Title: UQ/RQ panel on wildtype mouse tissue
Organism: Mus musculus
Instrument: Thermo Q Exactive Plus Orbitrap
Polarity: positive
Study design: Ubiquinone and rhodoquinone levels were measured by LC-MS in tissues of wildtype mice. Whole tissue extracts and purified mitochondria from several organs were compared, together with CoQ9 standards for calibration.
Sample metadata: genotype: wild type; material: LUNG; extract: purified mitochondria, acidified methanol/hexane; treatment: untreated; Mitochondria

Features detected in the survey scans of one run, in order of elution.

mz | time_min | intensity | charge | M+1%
938.724 | 7.27 | 1.4e4 | - | -
686.419 | 7.29 | 3.6e4 | - | -
836.763 | 7.29 | 1.7e4 | 1 | 64
619.438 | 7.29 | 1.7e4 | - | -
945.714 | 7.29 | 1.3e4 | - | -
643.516 | 7.29 | 1.3e4 | - | -
650.642 | 7.29 | 1.2e4 | - | -
907.661 | 7.31 | 1.6e4 | - | -
933.683 | 7.31 | 1.3e4 | - | -
735.531 | 7.31 | 1.3e4 | - | -
666.462 | 7.32 | 1.6e4 | - | -
746.560 | 7.33 | 1.9e4 | 1 | 64
639.605 | 7.33 | 1.4e4 | - | -
863.618 | 7.33 | 1.4e4 | - | -
868.700 | 7.34 | 1.6e4 | - | -
843.683 | 7.34 | 1.3e4 | - | -
818.462 | 7.34 | 1.3e4 | - | -
913.709 | 7.35 | 1.7e4 | - | -
945.721 | 7.35 | 1.3e4 | 1 | 85
874.798 | 7.36 | 1.6e4 | - | -
894.700 | 7.38 | 2.2e4 | - | -
917.715 | 7.38 | 1.6e4 | - | -
601.477 | 7.38 | 1.6e4 | - | -
884.681 | 7.39 | 1.5e4 | - | -
733.557 | 7.39 | 1.4e4 | - | -
790.587 | 7.40 | 1.5e4 | - | -
749.545 | 7.40 | 1.5e4 | - | -
721.497 | 7.40 | 1.3e4 | - | -
787.605 | 7.40 | 1.3e4 | - | -
626.668 | 7.41 | 3.4e4 | 1 | 50
776.574 | 7.41 | 1.6e4 | - | -
677.476 | 7.42 | 2.1e4 | - | -
648.473 | 7.42 | 1.6e4 | - | -
705.513 | 7.42 | 1.5e4 | - | -
841.676 | 7.42 | 1.5e4 | - | -
928.847 | 7.44 | 3.8e4 | 1 | 55
930.858 | 7.44 | 3.2e4 | 1 | 40
792.578 | 7.45 | 2.1e4 | - | -
788.609 | 7.45 | 1.9e4 | - | -
689.529 | 7.45 | 1.8e4 | - | -
700.556 | 7.45 | 1.7e4 | - | -
793.594 | 7.45 | 1.5e4 | - | -
993.741 | 7.45 | 1.4e4 | - | -
965.727 | 7.46 | 3.8e4 | 1 | 93
926.756 | 7.46 | 3.3e4 | - | -
992.751 | 7.46 | 1.9e4 | - | -
774.572 | 7.46 | 1.8e4 | - | -
842.676 | 7.46 | 1.3e4 | - | -
761.590 | 7.46 | 1.2e4 | - | -
976.769 | 7.46 | 1.2e4 | - | -
730.551 | 7.47 | 2.0e4 | - | -
611.606 | 7.47 | 1.7e4 | - | -
647.463 | 7.47 | 1.2e4 | - | -
649.444 | 7.48 | 1.9e4 | - | -
858.664 | 7.48 | 1.6e4 | - | -
751.518 | 7.48 | 1.6e4 | - | -
775.576 | 7.48 | 1.6e4 | - | -
880.599 | 7.48 | 1.5e4 | - | -
927.739 | 7.48 | 1.5e4 | - | -
661.506 | 7.49 | 2.3e4 | - | -
686.543 | 7.49 | 2.2e4 | - | -
702.536 | 7.49 | 2.1e4 | - | -
975.762 | 7.49 | 1.6e4 | 1 | 75
748.552 | 7.50 | 2.6e4 | - | -
713.444 | 7.50 | 2.5e4 | - | -
605.527 | 7.50 | 2.2e4 | - | -
884.787 | 7.50 | 1.8e4 | - | -
673.535 | 7.50 | 1.8e4 | - | -
814.642 | 7.50 | 1.6e4 | 1 | 59
633.454 | 7.50 | 1.5e4 | - | -
836.575 | 7.50 | 1.5e4 | - | -
757.466 | 7.50 | 1.4e4 | - | -
687.400 | 7.50 | 1.4e4 | - | -
761.580 | 7.50 | 1.3e4 | - | -
691.508 | 7.50 | 1.3e4 | - | -
929.830 | 7.50 | 1.3e4 | - | -
818.471 | 7.50 | 1.2e4 | - | -
730.561 | 7.51 | 2.2e4 | - | -
645.506 | 7.51 | 1.9e4 | - | -
651.449 | 7.51 | 1.4e4 | - | -
687.406 | 7.51 | 1.4e4 | - | -
682.494 | 7.51 | 1.3e4 | - | -
717.552 | 7.51 | 1.3e4 | - | -
619.436 | 7.51 | 1.3e4 | - | -
744.581 | 7.52 | 1.6e4 | - | -
652.448 | 7.52 | 1.3e4 | - | -
622.437 | 7.52 | 1.3e4 | - | -
941.715 | 7.53 | 2.9e4 | 1 | 46
677.481 | 7.53 | 2.0e4 | - | -
753.502 | 7.54 | 2.1e4 | - | -
693.463 | 7.54 | 2.1e4 | - | -
863.617 | 7.54 | 1.9e4 | - | -
935.691 | 7.54 | 1.7e4 | - | -
832.629 | 7.54 | 1.7e4 | - | -
683.432 | 7.54 | 1.5e4 | - | -
789.611 | 7.54 | 1.5e4 | - | -
901.745 | 7.54 | 1.4e4 | - | -
811.560 | 7.54 | 1.4e4 | - | -
757.454 | 7.54 | 1.4e4 | - | -
743.436 | 7.54 | 1.3e4 | - | -
747.553 | 7.54 | 1.3e4 | - | -
887.690 | 7.54 | 1.2e4 | - | -
704.518 | 7.55 | 2.1e4 | - | -
661.499 | 7.56 | 1.8e4 | - | -
751.529 | 7.56 | 1.6e4 | - | -
601.463 | 7.56 | 1.5e4 | - | -
884.765 | 7.56 | 1.5e4 | - | -
605.419 | 7.57 | 2.0e4 | - | -
673.529 | 7.57 | 1.6e4 | - | -
605.533 | 7.57 | 1.5e4 | - | -
940.716 | 7.58 | 3.1e4 | - | -
817.449 | 7.58 | 2.4e4 | - | -
776.578 | 7.58 | 1.7e4 | - | -
814.633 | 7.58 | 1.5e4 | - | -
721.503 | 7.58 | 1.3e4 | - | -
967.717 | 7.59 | 1.5e4 | - | -
792.593 | 7.61 | 2.0e4 | - | -
666.463 | 7.61 | 2.0e4 | 1 | 49
721.494 | 7.61 | 1.5e4 | - | -
677.487 | 7.62 | 1.5e4 | - | -
913.706 | 7.63 | 3.8e4 | 1 | 55
879.609 | 7.63 | 2.6e4 | - | -
702.534 | 7.63 | 2.1e4 | - | -
693.471 | 7.63 | 1.3e4 | - | -
605.522 | 7.64 | 1.6e4 | - | -
874.738 | 7.64 | 1.3e4 | - | -
793.585 | 7.65 | 1.7e4 | - | -
891.683 | 7.65 | 1.7e4 | - | -
689.527 | 7.65 | 1.7e4 | - | -
710.507 | 7.66 | 1.9e4 | - | -
774.585 | 7.66 | 1.7e4 | - | -
733.557 | 7.66 | 1.5e4 | - | -
792.587 | 7.69 | 2.1e4 | - | -
793.598 | 7.69 | 1.7e4 | - | -
918.700 | 7.69 | 1.4e4 | - | -
727.471 | 7.69 | 1.4e4 | 1 | 39
717.553 | 7.71 | 1.3e4 | - | -
886.710 | 7.71 | 1.3e4 | - | -
686.421 | 7.73 | 3.0e4 | - | -
788.610 | 7.73 | 2.1e4 | - | -
917.700 | 7.73 | 2.1e4 | - | -
777.581 | 7.73 | 1.7e4 | - | -
910.685 | 7.73 | 1.5e4 | - | -
920.708 | 7.74 | 2.8e4 | - | -
649.443 | 7.74 | 2.1e4 | - | -
884.687 | 7.74 | 1.6e4 | - | -
842.687 | 7.74 | 1.5e4 | - | -
705.501 | 7.74 | 1.2e4 | - | -
940.733 | 7.78 | 1.6e4 | - | -
733.545 | 7.78 | 1.3e4 | - | -
892.676 | 7.78 | 1.3e4 | - | -
922.736 | 7.79 | 2.8e4 | - | -
867.688 | 7.79 | 2.5e4 | - | -
883.677 | 7.79 | 1.8e4 | - | -
887.690 | 7.79 | 1.5e4 | - | -
640.591 | 7.80 | 3.8e4 | - | -
924.764 | 7.80 | 2.1e4 | - | -
836.580 | 7.80 | 1.7e4 | 1 | 60
673.534 | 7.80 | 1.4e4 | - | -
873.721 | 7.80 | 1.2e4 | - | -
937.727 | 7.81 | 2.3e4 | - | -
726.455 | 7.81 | 1.9e4 | - | -
601.474 | 7.83 | 1.9e4 | - | -
751.528 | 7.83 | 1.9e4 | - | -
641.592 | 7.83 | 1.7e4 | - | -
619.439 | 7.83 | 1.4e4 | - | -
669.624 | 7.84 | 3.6e4 | 1 | 29
731.488 | 7.84 | 1.9e4 | - | -
938.737 | 7.85 | 1.5e4 | - | -
648.472 | 7.85 | 1.4e4 | - | -
879.614 | 7.86 | 2.8e4 | - | -
703.540 | 7.86 | 1.5e4 | - | -
732.800 | 7.86 | 1.4e4 | 1 | 54
656.529 | 7.86 | 1.4e4 | - | -
682.635 | 7.86 | 1.3e4 | 1 | 49
912.724 | 7.87 | 2.2e4 | - | -
667.643 | 7.87 | 2.1e4 | - | -
661.504 | 7.87 | 2.1e4 | - | -
693.470 | 7.87 | 1.4e4 | - | -
793.592 | 7.88 | 1.6e4 | - | -
639.603 | 7.89 | 2.1e4 | - | -
890.816 | 7.90 | 2.2e4 | - | -
881.784 | 7.90 | 1.7e4 | - | -
937.732 | 7.91 | 2.0e4 | - | -
704.521 | 7.93 | 1.7e4 | - | -
656.522 | 7.93 | 1.5e4 | - | -
700.560 | 7.94 | 1.6e4 | - | -
811.562 | 7.94 | 1.5e4 | - | -
910.700 | 7.95 | 1.8e4 | - | -
880.618 | 7.97 | 1.7e4 | - | -
861.601 | 7.97 | 1.4e4 | - | -
794.609 | 7.97 | 1.2e4 | - | -
935.706 | 7.99 | 2.1e4 | 1 | 59
937.722 | 7.99 | 1.8e4 | - | -
864.805 | 7.99 | 1.4e4 | 1 | 77
913.720 | 8.00 | 2.1e4 | - | -
886.709 | 8.00 | 1.7e4 | - | -
814.642 | 8.00 | 1.5e4 | - | -
832.630 | 8.00 | 1.4e4 | - | -
686.424 | 8.01 | 2.9e4 | - | -
669.425 | 8.01 | 2.6e4 | - | -
605.418 | 8.01 | 2.0e4 | - | -
884.686 | 8.01 | 1.9e4 | - | -
910.691 | 8.01 | 1.7e4 | - | -
647.470 | 8.01 | 1.4e4 | - | -
617.470 | 8.01 | 1.6e4 | - | -
841.671 | 8.01 | 1.3e4 | - | -
854.585 | 8.02 | 1.3e4 | - | -
738.542 | 8.02 | 1.2e4 | - | -
793.604 | 8.02 | 1.7e4 | - | -
751.528 | 8.02 | 1.9e4 | - | -
601.467 | 8.02 | 1.7e4 | - | -
612.506 | 8.02 | 1.3e4 | - | -
771.633 | 8.02 | 1.3e4 | - | -
703.542 | 8.02 | 1.4e4 | - | -
939.730 | 8.03 | 1.5e4 | - | -
702.537 | 8.03 | 2.1e4 | - | -
733.559 | 8.03 | 1.5e4 | 1 | 71
880.614 | 8.03 | 2.0e4 | - | -
819.596 | 8.03 | 1.6e4 | - | -
774.581 | 8.03 | 1.6e4 | - | -
746.560 | 8.03 | 1.4e4 | - | -
861.607 | 8.03 | 1.3e4 | - | -
792.588 | 8.04 | 2.7e4 | - | -
885.701 | 8.04 | 2.4e4 | - | -
924.763 | 8.04 | 2.1e4 | - | -
868.693 | 8.04 | 1.9e4 | - | -
689.529 | 8.04 | 1.7e4 | - | -
713.450 | 8.04 | 1.7e4 | - | -
858.665 | 8.04 | 1.7e4 | - | -
673.537 | 8.04 | 1.5e4 | - | -
777.580 | 8.04 | 1.4e4 | - | -
854.576 | 8.04 | 1.4e4 | - | -
607.390 | 8.04 | 1.3e4 | - | -
619.432 | 8.04 | 1.2e4 | - | -
682.485 | 8.04 | 1.9e4 | - | -
702.526 | 8.04 | 1.8e4 | 1 | 59
639.617 | 8.04 | 1.7e4 | - | -
633.639 | 8.04 | 1.3e4 | - | -
648.470 | 8.04 | 1.3e4 | - | -
673.526 | 8.04 | 1.6e4 | - | -
864.799 | 8.04 | 1.4e4 | - | -
938.730 | 8.04 | 1.2e4 | - | -
726.455 | 8.04 | 1.9e4 | - | -
872.738 | 8.05 | 1.2e4 | - | -
649.444 | 8.05 | 1.9e4 | - | -
753.511 | 8.05 | 2.0e4 | - | -
796.521 | 8.05 | 1.7e4 | - | -
832.632 | 8.05 | 1.4e4 | - | -
674.504 | 8.05 | 1.3e4 | - | -
892.687 | 8.05 | 1.3e4 | - | -
792.584 | 8.06 | 2.0e4 | 1 | 76
659.517 | 8.06 | 1.7e4 | - | -
624.603 | 8.06 | 1.3e4 | - | -
887.706 | 8.06 | 1.3e4 | - | -
686.544 | 8.06 | 2.3e4 | - | -
710.513 | 8.06 | 1.7e4 | - | -
690.525 | 8.06 | 1.6e4 | 1 | 57
700.561 | 8.06 | 1.5e4 | - | -
648.462 | 8.06 | 1.2e4 | - | -
682.481 | 8.06 | 1.7e4 | - | -
733.547 | 8.06 | 1.3e4 | - | -
872.722 | 8.06 | 1.2e4 | - | -
713.446 | 8.07 | 1.7e4 | - | -
933.690 | 8.07 | 1.6e4 | - | -
757.465 | 8.07 | 1.3e4 | - | -
686.422 | 8.07 | 3.7e4 | - | -
793.605 | 8.07 | 2.2e4 | - | -
747.537 | 8.07 | 1.4e4 | - | -
913.710 | 8.07 | 1.6e4 | - | -
647.467 | 8.07 | 1.2e4 | - | -
867.695 | 8.08 | 2.0e4 | - | -
836.585 | 8.08 | 1.5e4 | - | -
863.607 | 8.08 | 1.5e4 | - | -
673.536 | 8.08 | 1.4e4 | - | -
907.843 | 8.08 | 1.6e4 | - | -
935.701 | 8.09 | 1.6e4 | - | -
721.498 | 8.09 | 1.4e4 | - | -
872.730 | 8.09 | 1.3e4 | - | -
907.869 | 8.09 | 1.9e4 | - | -
932.868 | 8.09 | 1.5e4 | - | -
639.602 | 8.09 | 1.9e4 | - | -
817.449 | 8.10 | 2.7e4 | - | -
907.663 | 8.10 | 2.2e4 | - | -
883.681 | 8.10 | 2.0e4 | - | -
917.709 | 8.10 | 1.8e4 | - | -
774.448 | 8.10 | 1.7e4 | - | -
913.724 | 8.10 | 1.6e4 | - | -
943.717 | 8.10 | 1.4e4 | - | -
790.585 | 8.10 | 1.4e4 | - | -
837.588 | 8.10 | 1.3e4 | - | -
601.470 | 8.10 | 1.7e4 | - | -
619.424 | 8.10 | 1.5e4 | - | -
717.553 | 8.10 | 1.3e4 | - | -
689.523 | 8.11 | 1.5e4 | - | -
673.524 | 8.11 | 1.3e4 | - | -
731.491 | 8.11 | 2.1e4 | - | -
682.486 | 8.12 | 2.1e4 | - | -
935.877 | 8.12 | 1.2e4 | - | -
748.560 | 8.12 | 1.7e4 | - | -
753.518 | 8.12 | 1.8e4 | - | -
925.753 | 8.12 | 1.3e4 | - | -
904.836 | 8.13 | 1.4e4 | - | -
879.600 | 8.13 | 2.2e4 | - | -
932.872 | 8.13 | 1.5e4 | - | -
933.697 | 8.13 | 1.4e4 | - | -
612.506 | 8.13 | 1.3e4 | - | -
945.720 | 8.13 | 1.2e4 | - | -
934.888 | 8.13 | 2.0e4 | - | -
792.589 | 8.13 | 2.0e4 | - | -
643.521 | 8.13 | 1.4e4 | - | -
702.535 | 8.13 | 2.1e4 | - | -
925.776 | 8.13 | 1.7e4 | - | -
774.579 | 8.13 | 1.5e4 | - | -
892.686 | 8.13 | 1.4e4 | - | -
935.692 | 8.14 | 1.5e4 | - | -
719.546 | 8.14 | 1.4e4 | - | -
932.861 | 8.14 | 1.6e4 | - | -
751.536 | 8.14 | 1.9e4 | - | -
601.476 | 8.14 | 1.9e4 | - | -
686.534 | 8.15 | 2.1e4 | - | -
601.466 | 8.15 | 1.9e4 | - | -
885.705 | 8.15 | 1.9e4 | - | -
639.605 | 8.15 | 1.6e4 | - | -
744.583 | 8.15 | 1.4e4 | - | -
659.517 | 8.15 | 1.6e4 | - | -
881.783 | 8.15 | 1.4e4 | - | -
926.765 | 8.15 | 1.3e4 | - | -
923.758 | 8.15 | 3.9e4 | 1 | 47
909.686 | 8.15 | 3.2e4 | 1 | 66
922.734 | 8.15 | 2.9e4 | - | -
867.688 | 8.15 | 2.7e4 | - | -
870.712 | 8.15 | 2.6e4 | - | -
883.677 | 8.15 | 2.4e4 | 1 | 86
913.717 | 8.15 | 2.2e4 | - | -
649.434 | 8.15 | 2.1e4 | 1 | 26
891.677 | 8.15 | 2.1e4 | - | -
937.713 | 8.15 | 2.0e4 | 1 | 59
793.597 | 8.15 | 1.9e4 | - | -
939.723 | 8.15 | 1.9e4 | - | -
880.614 | 8.15 | 1.7e4 | - | -
858.667 | 8.15 | 1.5e4 | 1 | 67
643.371 | 8.15 | 1.5e4 | - | -
841.671 | 8.15 | 1.5e4 | - | -
814.643 | 8.15 | 1.4e4 | - | -
687.402 | 8.15 | 1.4e4 | - | -
797.540 | 8.15 | 1.3e4 | - | -
648.465 | 8.15 | 1.3e4 | - | -
815.644 | 8.15 | 1.2e4 | - | -
733.547 | 8.15 | 1.4e4 | - | -
674.507 | 8.15 | 1.2e4 | - | -
700.551 | 8.16 | 1.5e4 | - | -
775.583 | 8.16 | 1.4e4 | - | -
746.560 | 8.16 | 1.3e4 | - | -
804.604 | 8.16 | 1.3e4 | - | -
907.870 | 8.16 | 1.9e4 | - | -
930.864 | 8.17 | 1.9e4 | 1 | 68
854.587 | 8.17 | 1.5e4 | - | -
647.467 | 8.17 | 1.5e4 | - | -
915.702 | 8.17 | 1.4e4 | - | -
702.534 | 8.17 | 2.2e4 | - | -
951.788 | 8.17 | 1.9e4 | - | -
926.777 | 8.17 | 1.5e4 | - | -
912.714 | 8.17 | 1.6e4 | - | -
749.541 | 8.17 | 1.4e4 | - | -
761.580 | 8.17 | 1.2e4 | - | -
643.515 | 8.18 | 1.5e4 | - | -
633.645 | 8.18 | 1.5e4 | - | -
639.603 | 8.18 | 1.4e4 | - | -
872.732 | 8.18 | 1.3e4 | - | -
880.617 | 8.18 | 1.5e4 | - | -
673.537 | 8.18 | 1.4e4 | - | -
639.617 | 8.18 | 1.7e4 | - | -
689.528 | 8.18 | 1.6e4 | - | -
719.551 | 8.18 | 1.4e4 | - | -
933.686 | 8.18 | 1.4e4 | - | -
841.681 | 8.19 | 1.2e4 | - | -
908.260 | 8.19 | 3.7e4 | - | -
905.832 | 8.19 | 1.4e4 | - | -
935.841 | 8.19 | 1.7e4 | - | -
726.450 | 8.19 | 1.5e4 | - | -
746.556 | 8.19 | 1.4e4 | - | -
930.860 | 8.20 | 2.8e4 | - | -
818.470 | 8.20 | 1.2e4 | - | -
686.423 | 8.20 | 3.1e4 | - | -
907.654 | 8.20 | 2.0e4 | - | -
682.491 | 8.20 | 1.8e4 | - | -
909.799 | 8.20 | 1.6e4 | - | -
639.603 | 8.20 | 1.5e4 | - | -
909.661 | 8.20 | 1.5e4 | - | -
706.508 | 8.20 | 1.4e4 | - | -
749.540 | 8.20 | 1.4e4 | - | -
927.748 | 8.20 | 1.3e4 | - | -
858.666 | 8.20 | 1.4e4 | - | -
705.511 | 8.20 | 1.3e4 | - | -
951.795 | 8.21 | 2.6e4 | - | -
898.748 | 8.21 | 2.3e4 | - | -
899.740 | 8.21 | 1.6e4 | - | -
710.515 | 8.21 | 1.6e4 | - | -
774.582 | 8.21 | 1.5e4 | - | -
